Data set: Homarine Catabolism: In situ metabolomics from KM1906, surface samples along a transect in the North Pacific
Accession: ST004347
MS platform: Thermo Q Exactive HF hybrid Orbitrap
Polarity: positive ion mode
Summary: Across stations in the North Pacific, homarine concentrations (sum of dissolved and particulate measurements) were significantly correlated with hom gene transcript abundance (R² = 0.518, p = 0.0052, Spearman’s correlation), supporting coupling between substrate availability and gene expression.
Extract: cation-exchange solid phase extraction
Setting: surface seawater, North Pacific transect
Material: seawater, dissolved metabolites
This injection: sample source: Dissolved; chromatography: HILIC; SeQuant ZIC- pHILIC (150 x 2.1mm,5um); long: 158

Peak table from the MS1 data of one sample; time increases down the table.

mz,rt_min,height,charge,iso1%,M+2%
85.051,6.28,7.9e4,-,-,-
96.056,6.28,7.5e4,-,-,-
110.072,6.28,4.1e4,-,-,-
84.056,6.28,3.8e4,-,-,-
70.041,6.28,3.6e4,-,-,-
127.087,6.28,3.2e4,-,-,-
106.066,6.28,3.1e4,-,-,-
84.081,6.28,2.6e4,-,-,-
150.091,6.28,1.5e4,-,-,-
213.114,6.28,1.5e4,-,-,-
212.074,6.30,8.5e4,-,-,-
120.056,6.30,6.8e4,-,-,-
69.045,6.30,4.8e4,-,-,-
107.061,6.30,4.5e4,-,-,-
123.056,6.30,4.0e4,-,-,-
109.076,6.30,2.6e4,-,-,-
117.103,6.30,2.2e4,-,-,-
98.061,6.30,2.0e4,-,-,-
134.097,6.30,2.0e4,-,-,-
113.071,6.30,2.0e4,-,-,-
82.066,6.30,1.9e4,-,-,-
120.081,6.30,1.9e4,-,-,-
126.078,6.30,1.9e4,-,-,-
216.160,6.30,1.7e4,-,-,-
140.082,6.30,1.7e4,-,-,-
200.201,6.30,1.7e4,-,-,-
105.070,6.30,1.6e4,-,-,-
132.066,6.30,1.6e4,-,-,-
230.248,6.31,5.7e4,-,-,-
316.285,6.31,3.0e4,-,-,-
122.060,6.31,1.9e4,-,-,-
128.144,6.31,1.9e4,-,-,-
356.280,6.31,1.7e4,-,-,-
158.097,6.31,1.7e4,-,-,-
136.062,6.31,1.7e4,-,-,-
213.094,6.31,1.6e4,-,-,-
160.133,6.31,1.6e4,-,-,-
338.056,6.31,1.5e4,-,-,-
115.076,6.33,2.0e4,-,-,-
209.154,6.33,1.5e4,-,-,-
126.055,6.36,6.2e4,-,-,-
183.169,6.36,1.9e4,-,-,-
95.019,6.36,1.8e4,-,-,-
284.295,6.36,1.5e4,-,-,-
84.058,6.37,2.6e4,-,-,-
401.887,6.37,1.9e4,-,-,-
382.130,6.37,1.5e4,-,-,-
141.113,6.39,8.1e4,-,-,-
105.034,6.39,2.1e4,-,-,-
264.160,6.41,1.9e4,-,-,-
157.170,6.41,1.8e4,-,-,-
146.081,6.41,1.6e4,-,-,-
126.055,6.42,6.7e4,-,-,-
218.211,6.42,2.0e4,-,-,-
153.077,6.42,1.8e4,-,-,-
148.035,6.42,1.7e4,-,-,-
240.232,6.42,1.7e4,-,-,-
200.968,6.44,1.8e4,-,-,-
122.072,6.45,1.8e4,-,-,-
234.134,6.45,1.7e4,-,-,-
249.185,6.45,1.6e4,-,-,-
117.066,6.45,1.6e4,-,-,-
104.037,6.45,1.6e4,-,-,-
188.092,6.47,2.0e4,-,-,-
202.144,6.47,1.9e4,-,-,-
300.885,6.47,1.6e4,-,-,-
234.918,6.47,1.5e4,-,-,-
261.144,6.47,1.5e4,-,-,-
225.033,6.48,4.7e4,-,-,-
164.971,6.48,1.6e4,-,-,-
185.117,6.48,1.5e4,-,-,-
469.938,6.50,1.9e4,-,-,-
170.118,6.50,1.7e4,-,-,-
141.113,6.51,8.6e4,-,-,-
111.081,6.51,2.4e4,-,-,-
98.090,6.51,1.7e4,-,-,-
339.088,6.51,1.6e4,-,-,-
178.123,6.53,2.5e4,-,-,-
129.139,6.53,1.8e4,-,-,-
425.267,6.53,1.6e4,-,-,-
137.046,6.55,6.1e4,-,-,-
141.066,6.55,2.6e4,-,-,-
239.128,6.55,2.3e4,-,-,-
228.123,6.55,1.8e4,-,-,-
211.108,6.56,2.5e4,-,-,-
399.891,6.56,1.8e4,-,-,-
183.102,6.56,1.6e4,-,-,-
181.015,6.58,1.7e4,-,-,-
394.353,6.59,1.6e4,-,-,-
84.045,6.59,1.6e4,-,-,-
199.049,6.61,1.7e4,-,-,-
126.092,6.62,1.9e4,-,-,-
104.107,6.62,1.7e4,-,-,-
160.097,6.62,1.5e4,-,-,-
133.097,6.64,2.9e4,-,-,-
322.910,6.64,1.8e4,-,-,-
275.175,6.64,1.6e4,-,-,-
160.023,6.65,1.6e4,-,-,-
217.061,6.67,1.7e4,-,-,-
143.082,6.67,1.5e4,-,-,-
278.203,6.67,1.5e4,-,-,-
475.298,6.69,2.6e4,-,-,-
432.238,6.69,1.6e4,-,-,-
227.212,6.70,1.5e4,-,-,-
140.034,6.72,6.0e4,-,-,-
148.039,6.72,2.4e4,-,-,-
190.964,6.72,2.2e4,-,-,-
198.149,6.72,2.0e4,-,-,-
468.973,6.76,3.1e4,-,-,-
492.048,6.76,3.1e4,-,-,-
95.019,6.76,1.5e4,-,-,-
304.176,6.76,1.4e4,-,-,-
147.080,6.78,2.4e4,-,-,-
125.096,6.78,2.2e4,-,-,-
117.139,6.78,1.9e4,-,-,-
211.097,6.78,1.8e4,-,-,-
88.096,6.78,1.5e4,-,-,-
285.973,6.80,3.6e4,-,-,-
154.050,6.80,3.6e4,-,-,-
234.134,6.80,1.9e4,-,-,-
131.163,6.80,1.6e4,-,-,-
144.102,6.81,3.9e4,-,-,-
231.134,6.81,2.8e4,-,-,-
136.062,6.81,1.5e4,-,-,-
228.123,6.81,1.4e4,-,-,-
269.057,6.83,5.7e4,-,-,-
97.065,6.83,2.2e4,-,-,-
152.071,6.83,2.2e4,-,-,-
208.118,6.83,1.7e4,-,-,-
113.060,6.83,1.6e4,-,-,-
261.955,6.83,1.6e4,-,-,-
202.217,6.83,1.5e4,-,-,-
194.998,6.83,1.4e4,-,-,-
457.069,6.84,3.7e4,-,-,-
188.966,6.84,2.2e4,-,-,-
114.055,6.84,2.1e4,-,-,-
180.066,6.84,1.9e4,-,-,-
132.121,6.84,1.6e4,-,-,-
168.158,6.84,1.5e4,-,-,-
446.990,6.84,1.5e4,-,-,-
189.149,6.84,1.5e4,-,-,-
98.090,6.86,2.4e4,-,-,-
242.045,6.86,1.7e4,-,-,-
318.300,6.86,1.5e4,-,-,-
180.102,6.86,1.5e4,-,-,-
198.113,6.89,1.6e4,-,-,-
140.082,6.89,1.5e4,-,-,-
162.113,6.90,4.1e4,-,-,-
142.004,6.90,1.8e4,-,-,-
71.050,6.90,1.5e4,-,-,-
82.066,6.90,1.5e4,-,-,-
191.053,6.92,2.1e4,-,-,-
124.076,6.92,1.5e4,-,-,-
77.080,6.93,2.9e4,-,-,-
142.080,6.95,5.6e4,-,-,-
200.968,6.95,2.0e4,-,-,-
157.170,6.95,1.5e4,-,-,-
118.052,6.97,7.8e4,-,-,-
199.127,6.97,3.2e4,-,-,-
162.985,6.97,2.1e4,-,-,-
183.102,6.97,2.1e4,-,-,-
208.191,6.97,1.5e4,-,-,-
204.066,6.98,2.5e4,-,-,-
212.165,6.98,1.7e4,-,-,-
154.086,7.00,2.2e4,-,-,-
314.147,7.00,2.2e4,-,-,-
288.253,7.00,1.9e4,-,-,-
162.106,7.00,1.6e4,-,-,-
196.081,7.00,1.5e4,-,-,-
153.077,7.01,1.7e4,-,-,-
230.085,7.01,1.5e4,-,-,-
75.094,7.03,2.3e4,-,-,-
139.076,7.04,2.1e4,-,-,-
99.038,7.04,1.9e4,-,-,-
126.066,7.06,2.1e4,-,-,-
300.885,7.06,1.9e4,-,-,-
84.081,7.06,1.6e4,-,-,-
456.884,7.06,1.5e4,-,-,-
229.072,7.07,3.3e4,-,-,-
110.060,7.07,2.5e4,-,-,-
338.870,7.07,1.9e4,-,-,-
180.057,7.07,1.8e4,-,-,-
142.086,7.07,1.7e4,-,-,-
241.003,7.07,1.7e4,-,-,-
116.045,7.07,1.5e4,-,-,-
112.051,7.09,6.3e4,-,-,-
195.088,7.09,3.0e4,-,-,-
91.051,7.09,3.0e4,-,-,-
71.069,7.09,2.5e4,-,-,-
99.025,7.09,2.4e4,-,-,-
416.847,7.09,1.7e4,-,-,-
170.118,7.09,1.7e4,-,-,-
552.872,7.09,1.7e4,-,-,-
146.081,7.09,1.6e4,-,-,-
144.081,7.09,1.6e4,-,-,-
100.040,7.10,2.4e4,-,-,-
227.287,7.10,2.3e4,-,-,-
188.128,7.10,2.1e4,-,-,-
112.112,7.10,1.7e4,-,-,-
304.248,7.12,2.6e4,-,-,-
262.238,7.12,2.5e4,-,-,-
157.097,7.12,2.2e4,-,-,-
161.012,7.12,2.2e4,-,-,-
230.916,7.12,2.0e4,-,-,-
130.065,7.14,1.6e4,-,-,-
304.285,7.14,1.5e4,-,-,-
148.097,7.15,5.0e4,-,-,-
235.081,7.15,4.4e4,-,-,-
208.181,7.15,2.9e4,-,-,-
156.991,7.15,2.6e4,-,-,-
63.064,7.15,2.5e4,-,-,-
222.112,7.15,2.2e4,-,-,-
164.067,7.15,2.1e4,-,-,-
123.041,7.15,2.0e4,-,-,-
230.175,7.15,2.0e4,-,-,-
117.139,7.15,1.8e4,-,-,-
138.055,7.15,1.7e4,-,-,-
68.050,7.15,1.7e4,-,-,-
148.035,7.17,3.4e4,-,-,-
118.052,7.20,6.7e4,-,-,-
172.097,7.20,4.8e4,-,-,-
353.936,7.20,3.8e4,-,-,-
159.031,7.20,2.9e4,-,-,-
234.918,7.20,1.8e4,-,-,-
123.912,7.20,1.7e4,-,-,-
105.043,7.21,3.9e4,-,-,-
226.053,7.21,3.9e4,-,-,-
112.040,7.21,3.6e4,-,-,-
256.166,7.21,3.4e4,-,-,-
187.126,7.21,3.3e4,-,-,-
382.130,7.21,2.8e4,-,-,-
150.965,7.21,2.3e4,-,-,-
189.066,7.23,7.9e4,-,-,-
474.894,7.23,5.9e4,-,-,-
265.177,7.23,4.5e4,-,-,-
168.946,7.23,3.7e4,-,-,-
163.001,7.23,3.5e4,-,-,-
155.107,7.23,2.7e4,-,-,-
104.107,7.23,2.1e4,-,-,-
89.072,7.24,5.4e4,-,-,-
186.953,7.24,5.0e4,-,-,-
109.102,7.24,3.7e4,-,-,-
248.164,7.24,2.9e4,-,-,-
469.939,7.24,2.5e4,-,-,-
313.144,7.26,8.7e4,-,-,-
217.089,7.26,6.9e4,-,-,-
208.935,7.26,3.6e4,-,-,-
60.045,7.27,6.9e4,-,-,-
118.154,7.27,4.8e4,-,-,-
108.081,7.27,4.8e4,-,-,-
96.056,7.27,3.8e4,-,-,-
151.112,7.27,3.5e4,-,-,-
97.017,7.27,2.5e4,-,-,-
118.420,7.29,8.5e4,-,-,-
294.076,7.29,6.7e4,-,-,-
91.042,7.29,5.5e4,-,-,-
236.074,7.29,5.1e4,-,-,-
354.099,7.29,4.6e4,-,-,-
399.891,7.29,4.4e4,-,-,-
165.988,7.30,8.7e4,-,-,-
115.948,7.30,7.6e4,-,-,-
207.018,7.30,5.6e4,-,-,-
181.646,7.30,5.1e4,-,-,-
335.978,7.30,5.0e4,-,-,-
136.994,7.32,5.5e4,-,-,-
86.097,7.32,4.7e4,-,-,-
234.185,7.32,4.1e4,-,-,-
356.880,7.33,6.9e4,-,-,-
336.326,7.33,6.6e4,-,-,-
199.127,7.33,3.4e4,-,-,-
178.986,7.35,4.9e4,-,-,-
227.285,7.36,7.1e4,-,-,-
313.996,7.36,6.7e4,-,-,-
161.096,7.36,6.4e4,-,-,-
191.111,7.36,5.1e4,-,-,-
166.050,7.36,4.0e4,-,-,-
170.027,7.38,5.4e4,-,-,-
392.288,7.38,4.7e4,-,-,-
150.965,7.38,4.2e4,-,-,-
100.937,7.39,8.8e4,-,-,-
105.044,7.39,6.4e4,-,-,-
115.095,7.39,5.2e4,-,-,-
60.058,7.39,4.5e4,-,-,-
73.077,7.41,5.8e4,-,-,-
343.296,7.41,5.7e4,-,-,-
118.019,7.42,6.2e4,-,-,-
120.087,7.42,5.1e4,-,-,-
261.121,7.44,8.3e4,-,-,-
123.103,7.44,6.4e4,-,-,-
312.041,7.44,6.1e4,-,-,-
223.977,7.44,4.6e4,-,-,-
118.181,7.45,5.8e4,-,-,-
215.088,7.45,5.7e4,-,-,-
414.951,7.47,5.9e4,-,-,-
240.142,7.47,5.4e4,-,-,-
430.058,7.48,7.8e4,-,-,-
141.139,7.48,7.8e4,-,-,-
290.269,7.48,6.9e4,-,-,-
230.248,7.48,4.8e4,-,-,-
172.097,7.48,4.0e4,-,-,-
250.051,7.50,6.7e4,-,-,-
121.094,7.50,6.2e4,-,-,-
336.326,7.50,4.8e4,-,-,-
313.997,7.50,4.8e4,-,-,-
91.051,7.51,3.6e4,-,-,-
191.045,7.53,4.3e4,-,-,-
144.077,7.55,7.8e4,-,-,-
105.045,7.55,4.2e4,-,-,-
77.039,7.55,3.1e4,-,-,-
227.283,7.56,8.6e4,-,-,-
340.268,7.56,6.9e4,-,-,-
125.090,7.57,4.5e4,-,-,-
118.182,7.57,4.4e4,-,-,-
133.134,7.57,4.3e4,-,-,-
135.102,7.59,5.0e4,-,-,-
241.059,7.61,5.0e4,-,-,-
89.080,7.61,4.8e4,-,-,-
207.018,7.61,4.8e4,-,-,-
436.343,7.61,4.3e4,-,-,-
166.059,7.61,3.3e4,-,-,-
191.111,7.62,7.0e4,-,-,-
118.020,7.62,6.6e4,-,-,-
208.127,7.62,3.5e4,-,-,-
142.080,7.62,3.0e4,-,-,-
103.087,7.64,6.8e4,-,-,-
111.044,7.64,6.4e4,-,-,-
335.978,7.64,4.7e4,-,-,-
84.057,7.64,3.7e4,-,-,-
244.264,7.64,2.9e4,-,-,-
122.097,7.65,5.3e4,-,-,-
186.953,7.65,4.6e4,-,-,-
273.127,7.65,4.5e4,-,-,-
313.996,7.65,4.5e4,-,-,-
384.403,7.65,3.7e4,-,-,-
105.034,7.65,1.9e4,-,-,-
135.055,7.67,4.6e4,-,-,-
193.095,7.67,4.0e4,-,-,-
117.139,7.67,3.6e4,-,-,-
86.097,7.67,2.9e4,-,-,-
357.099,7.67,2.7e4,-,-,-
164.136,7.68,3.2e4,-,-,-
138.066,7.68,2.8e4,-,-,-
100.051,7.68,2.4e4,-,-,-
198.149,7.68,1.9e4,-,-,-
492.324,7.70,4.6e4,-,-,-
174.055,7.70,2.6e4,-,-,-
106.053,7.70,2.6e4,-,-,-
424.264,7.72,4.0e4,-,-,-
123.056,7.72,3.2e4,-,-,-
214.984,7.72,2.7e4,-,-,-
420.332,7.72,2.6e4,-,-,-
191.128,7.72,2.0e4,-,-,-
243.207,7.72,1.9e4,-,-,-
153.077,7.72,1.8e4,-,-,-
212.074,7.73,4.5e4,-,-,-
139.988,7.73,4.1e4,-,-,-
141.038,7.73,2.9e4,-,-,-
98.091,7.73,2.4e4,-,-,-
251.223,7.73,2.4e4,-,-,-
136.112,7.73,2.4e4,-,-,-
202.180,7.73,2.3e4,-,-,-
186.197,7.73,2.1e4,-,-,-
185.117,7.73,2.0e4,-,-,-
230.175,7.73,1.9e4,-,-,-
71.069,7.73,1.8e4,-,-,-
127.050,7.75,8.1e4,-,-,-
140.126,7.75,4.0e4,-,-,-
147.081,7.75,2.3e4,-,-,-
188.128,7.75,2.3e4,-,-,-
456.883,7.75,1.9e4,-,-,-
93.138,7.76,4.4e4,-,-,-
556.843,7.76,2.0e4,-,-,-
179.064,7.76,1.8e4,-,-,-
225.135,7.76,1.7e4,-,-,-
128.144,7.76,1.6e4,-,-,-
199.127,7.78,2.1e4,-,-,-
174.113,7.78,2.0e4,-,-,-
226.211,7.78,1.9e4,-,-,-
227.201,7.78,1.8e4,-,-,-
138.137,7.79,4.9e4,-,-,-
332.186,7.79,1.9e4,-,-,-
152.128,7.79,1.8e4,-,-,-
109.040,7.81,2.9e4,-,-,-
136.062,7.81,1.8e4,-,-,-
109.065,7.81,1.4e4,-,-,-
141.066,7.82,4.8e4,-,-,-
208.170,7.82,1.9e4,-,-,-
133.105,7.82,1.7e4,-,-,-
141.034,7.84,3.4e4,-,-,-
425.267,7.84,1.5e4,-,-,-
127.050,7.86,8.2e4,-,-,-
319.055,7.86,1.9e4,-,-,-
200.071,7.86,1.6e4,-,-,-
92.132,7.86,1.6e4,-,-,-
130.065,7.86,1.5e4,-,-,-
188.027,7.86,1.5e4,-,-,-
256.059,7.87,3.0e4,-,-,-
252.080,7.87,2.1e4,-,-,-
162.110,7.87,2.0e4,-,-,-
295.058,7.87,2.0e4,-,-,-
